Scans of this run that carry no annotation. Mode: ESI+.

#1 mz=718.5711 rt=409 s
#m/z (Th)	Abund
577.521	1000
578.526	518
239.236	230
282.280	169
109.106	144
240.234	119
265.247	119
339.314	114
575.516	114
576.497	91
221.233	86
237.181	83
419.263	75
309.300	72
577.365	72
95.087	69
149.137	66
165.160	66
340.284	64
579.525	61
666.908	58
247.245	55
257.251	55
454.304	55
578.249	44
579.668	42
580.532	42

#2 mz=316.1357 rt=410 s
#m/z (Th)	Abund
260.060	1000
262.049	268
314.213	188
156.018	171
197.095	146
246.108	118
174.092	115
101.064	112
107.045	112
300.092	108
296.345	105
202.089	101
257.087	101
289.105	94
196.072	91
119.084	87
261.068	84
237.132	80
259.145	80
146.063	77
151.081	77
217.137	77
273.056	77
283.068	77
300.230	73
217.043	70
301.244	70
274.058	66
175.063	56

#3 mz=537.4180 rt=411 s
#m/z (Th)	Abund
369.205	1000
158.062	613
251.173	484
286.186	436
348.373	436
232.133	387
535.326	387
275.167	371
283.239	307

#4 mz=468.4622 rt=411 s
#m/z (Th)	Abund
368.353	1000
311.294	417
369.348	233
328.313	151
83.087	123
102.092	112
314.309	88
284.195	82
140.139	77
173.117	74
329.333	71
302.168	68
443.285	68
272.214	63
312.315	63
172.116	58
285.087	58
395.365	55
231.212	52

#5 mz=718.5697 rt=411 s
#m/z (Th)	Abund
577.516	1000
578.517	328
239.237	201
282.285	194
308.292	152
579.523	134
265.256	101
123.117	99
280.266	82
575.510	82
313.268	75
339.294	72
306.147	65
240.239	64
152.141	60
247.234	60
381.297	60
98.100	55
163.151	49
165.160	47
127.109	46
266.253	46
396.988	44
237.220	42
319.996	42
321.263	41
260.142	39
397.242	39
681.455	39
164.154	38
298.203	38
151.140	36
311.265	36
135.118	34
329.228	33
590.177	33

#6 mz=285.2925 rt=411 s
#m/z (Th)	Abund
186.056	1000
146.063	444
175.064	407
176.061	182
198.094	175
188.068	135
187.066	121
174.049	118
199.087	108
202.084	108
215.076	94
158.062	88
160.088	77
200.072	77
272.204	77
105.048	74
147.066	74
184.070	71

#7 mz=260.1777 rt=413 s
#m/z (Th)	Abund
175.064	1000
176.068	191
158.065	178
188.076	164
147.070	134
186.093	117
189.076	107
162.062	97
202.083	91
159.070	77
172.072	74
258.152	70
136.109	67

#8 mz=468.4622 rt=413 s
#m/z (Th)	Abund
368.355	1000
369.354	362
311.295	359
328.323	304
312.292	186
338.347	119
325.803	99
103.093	93
151.152	93
77.907	90
102.085	90
427.310	90
329.322	87
413.437	87
172.110	83
314.264	80
85.056	77
128.110	77
286.046	74
315.157	74
465.370	70
466.228	70
268.285	67

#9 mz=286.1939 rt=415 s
#m/z (Th)	Abund
186.056	1000
175.063	322
188.073	215
198.086	210
146.062	166
147.065	145
159.066	127
189.068	119
187.057	111
202.087	100
184.071	92
185.081	81
212.114	61
214.118	51
204.953	49
183.060	48
172.071	46
118.057	43
134.057	43
199.092	41
231.891	40
174.058	37
83.087	35
203.096	32
132.043	30
135.122	30
215.095	30
244.143	30
284.315	30
201.083	21

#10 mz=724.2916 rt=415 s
#m/z (Th)	Abund
683.233	1000
685.230	362
684.237	233
667.200	126
686.236	95
399.083	74
416.117	64
333.029	62
335.028	59
669.207	56
721.359	55
108.083	47
315.052	44
722.366	44
433.115	43
279.115	42
479.047	42
493.147	40
317.043	38
685.430	38
381.084	37
627.168	37
360.039	35
668.199	35
331.048	35
351.086	34
579.534	33
349.060	30
359.038	30
369.074	29
549.222	28
361.056	28
491.571	28
286.176	27
401.064	27
129.072	25

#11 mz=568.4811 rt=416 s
#m/z (Th)	Abund
368.350	1000
369.348	621
311.294	441
286.182	134
287.169	121
183.129	108
565.487	105
199.137	101
450.428	101
123.117	95
259.187	91
298.226	85
370.376	85
566.612	82
102.092	78
395.366	78
548.335	78
451.308	72
297.214	69
385.292	69
525.463	69
371.210	65
124.123	62
286.284	62
343.101	62
401.409	62
369.242	42

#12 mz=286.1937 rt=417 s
#m/z (Th)	Abund
186.055	1000
175.065	783
284.323	220
176.069	214
147.061	211
187.059	160
202.090	153
189.077	150
146.058	141
118.071	118
167.075	118
174.054	115
199.093	96
198.090	86
284.197	86
188.072	83
184.083	80
201.067	80
130.066	77
177.065	70
200.074	64
214.094	57

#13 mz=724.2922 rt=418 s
#m/z (Th)	Abund
683.236	1000
685.228	508
684.238	249
721.369	164
686.225	107
359.069	103
722.365	99
667.200	78
685.447	78
417.102	68
669.209	68
686.471	65
223.055	57
333.037	56
102.131	53
279.105	49
467.208	47
588.277	46
226.172	45
393.329	45
147.121	43
384.080	43
415.097	43
257.191	42
368.343	42
267.275	40
286.177	40
321.001	40
654.428	38
416.106	36
361.040	35
367.065	35
433.130	35
339.322	33
382.084	33
440.996	33

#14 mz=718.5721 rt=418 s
#m/z (Th)	Abund
577.518	1000
578.531	328
282.276	215
339.293	171
95.088	152
314.223	113
239.238	111
579.499	111
425.882	97
512.090	97
135.115	95
575.510	88
406.200	83
576.503	81
393.316	76
113.056	74
265.257	74
121.105	72
247.241	72
164.008	67
269.122	67
293.895	65
248.244	62
71.093	60
313.272	58
221.234	55
109.100	48
119.078	48
308.301	48
344.260	48
561.278	48
165.169	46
351.189	44
549.232	44
714.513	44

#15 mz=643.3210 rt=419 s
#m/z (Th)	Abund
283.286	1000
286.187	943
250.176	914
311.289	800
454.115	714
275.125	657
510.187	657
198.113	629
640.409	629
284.260	600
641.496	600
510.345	571
617.747	543

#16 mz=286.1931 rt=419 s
#m/z (Th)	Abund
186.054	1000
175.064	704
188.068	238
147.066	218
176.067	212
174.061	194
202.085	156
146.060	100
284.324	100
200.068	87
170.087	85
283.112	85
214.087	82
159.071	80
189.081	80
198.095	71
226.124	71
156.082	69
184.075	67
106.065	65
187.059	65
172.071	62
203.087	62
196.082	60
144.075	56
240.225	53
284.207	53
160.097	51
201.080	49
240.146	45
201.184	42

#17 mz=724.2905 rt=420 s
#m/z (Th)	Abund
683.233	1000
685.227	635
684.237	403
667.203	214
686.228	120
669.193	92
415.106	85
685.439	71
359.041	70
399.072	59
263.070	54
333.024	53
351.064	53
401.081	51
627.171	50
281.099	46
629.157	44
417.105	43
579.534	43
412.829	37
71.087	34
383.093	34
382.067	32
223.055	31
349.053	31
568.138	31
549.215	29
652.171	29
721.365	29
265.256	28
315.000	28
420.113	28
255.242	27
668.195	27
313.080	26
416.099	26

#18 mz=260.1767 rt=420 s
#m/z (Th)	Abund
175.066	1000
186.053	523
189.077	349
118.064	215
148.065	203
146.058	186
147.074	180
148.842	174
174.059	163
201.081	163
130.066	139
210.095	128
258.152	128
133.056	122

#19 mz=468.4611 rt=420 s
#m/z (Th)	Abund
368.350	1000
311.294	897
369.354	294
328.324	251
312.295	199
466.312	178
102.092	124
85.062	94
401.843	92
190.042	84
417.322	78
172.113	76
314.073	76
163.111	73
286.177	73
158.151	70
241.115	70
370.363	70
84.083	65
103.093	59
268.014	59
354.349	59
381.274	59
465.294	59
329.345	57
184.183	54
328.894	51

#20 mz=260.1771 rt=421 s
#m/z (Th)	Abund
175.062	1000
188.070	348
176.065	209
147.070	142
177.065	137
130.065	134
258.158	131
174.058	108
242.148	98
186.095	95
210.197	80
172.077	72
116.050	70
198.086	59
146.063	49
189.081	49

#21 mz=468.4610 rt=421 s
#m/z (Th)	Abund
368.354	1000
311.295	613
328.316	256
369.358	217
172.118	110
312.302	97
371.861	71
412.357	61
448.360	59
429.294	57
81.072	55
385.217	55
102.090	53
130.167	53
128.103	51
149.137	51
323.254	51
351.881	51
428.291	51
183.112	49
330.329	49
425.342	49
372.808	45
370.373	41
462.781	39
368.177	34
393.320	28

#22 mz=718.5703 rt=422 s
#m/z (Th)	Abund
577.521	1000
578.518	700
265.255	388
579.531	147
575.505	144
339.303	141
239.238	121
313.271	118
406.764	106
277.159	103
380.403	88
100.112	85
262.254	85
93.072	82
311.266	82
308.299	79
81.072	76
321.275	76
133.092	71
137.137	71
283.262	71
383.118	71
515.845	71
221.224	68
494.401	68
661.538	65
367.217	62
672.461	62
300.001	59
462.232	59
667.190	59
663.359	56
715.953	56
576.510	47

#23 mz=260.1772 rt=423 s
#m/z (Th)	Abund
175.063	1000
186.060	532
188.070	430
147.065	386
146.057	348
258.149	291
159.069	241
187.057	222
144.044	215
176.072	209
201.121	196
189.077	190
214.133	190
119.070	184
200.101	184
184.079	171
158.058	165
162.054	165
148.073	152
142.070	146
116.050	139
199.101	127

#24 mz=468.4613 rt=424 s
#m/z (Th)	Abund
368.352	1000
311.293	491
369.353	158
172.119	134
312.299	134
328.322	110
425.294	99
447.349	80
370.358	74
210.151	63
86.070	58
81.066	56
177.158	50
416.463	48
304.088	46
288.175	45
116.057	41
409.378	41
147.113	37
286.036	37
353.269	37
329.322	35
465.316	26
311.168	24

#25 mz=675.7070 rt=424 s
#m/z (Th)	Abund
338.343	1000
321.314	252
303.304	143
339.351	118
322.321	102
170.158	65
123.119	63
163.149	61
212.202	56
282.276	51
209.191	49
156.138	48
223.210	40
139.115	39
235.252	39
71.087	37
340.353	36
135.120	34
240.235	33
304.303	32
125.104	31
128.110	31
97.070	30
296.290	30
254.257	28
121.103	28
323.346	28
233.231	26
137.130	25
251.277	23
270.189	22
111.114	22
191.182	22
114.088	21
83.966	20
655.650	20

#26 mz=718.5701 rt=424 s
#m/z (Th)	Abund
577.520	1000
575.506	326
282.286	266
578.537	213
579.530	152
454.291	149
265.252	145
313.278	145
239.233	142
71.082	138
67.051	131
83.087	131
216.059	131
283.283	121
375.348	121
381.311	117
576.508	117
521.347	110
247.235	106
95.085	99
340.261	99
369.260	99
303.266	96
280.260	92
406.289	92
308.316	85
311.255	82
384.341	78
213.099	74
238.229	74
266.257	74
282.061	74
135.144	71
149.122	71
288.207	71
289.008	71

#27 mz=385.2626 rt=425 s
#m/z (Th)	Abund
273.123	1000
160.995	720
274.121	158
102.012	103
118.975	78
275.112	74
162.989	47
162.000	32
276.113	27
164.179	22
383.267	21
217.805	20
76.998	18
107.078	18
275.025	16
288.196	16
153.133	15
340.355	14
173.999	13
261.212	13
321.709	13
84.986	12
231.099	12
368.347	11
172.121	11
294.287	11

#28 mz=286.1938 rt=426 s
#m/z (Th)	Abund
186.055	1000
175.065	658
147.066	260
188.065	234
146.060	191
198.095	137
187.061	132
159.066	110
184.081	95
176.064	94
200.062	94
172.075	85
189.075	79
284.335	72
132.079	69
242.125	66
202.086	61
174.050	56
240.234	54
254.153	54
119.070	53
173.081	53
203.096	53
214.086	51
284.228	51
185.098	48
201.080	44
158.068	41
183.112	39
240.136	38
133.048	36
98.980	35
154.073	31
268.149	31

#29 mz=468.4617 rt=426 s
#m/z (Th)	Abund
368.353	1000
172.114	416
311.296	398
328.318	302
116.057	121
102.096	120
312.297	110
369.352	87
394.371	63
85.068	61
235.242	57
425.324	57
329.325	55
71.087	51
286.039	51
429.307	51
254.194	49
95.094	44
395.416	44
354.360	42
380.328	42
465.332	42
371.357	40
323.288	36
452.391	36

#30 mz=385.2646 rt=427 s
#m/z (Th)	Abund
273.123	1000
160.996	487
102.012	226
274.124	123
118.973	90
275.120	50
162.992	41
231.099	25
103.016	15
161.999	12
84.986	12

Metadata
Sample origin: Pseudomonas aeruginosa
Mass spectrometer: microTOF LC
Sample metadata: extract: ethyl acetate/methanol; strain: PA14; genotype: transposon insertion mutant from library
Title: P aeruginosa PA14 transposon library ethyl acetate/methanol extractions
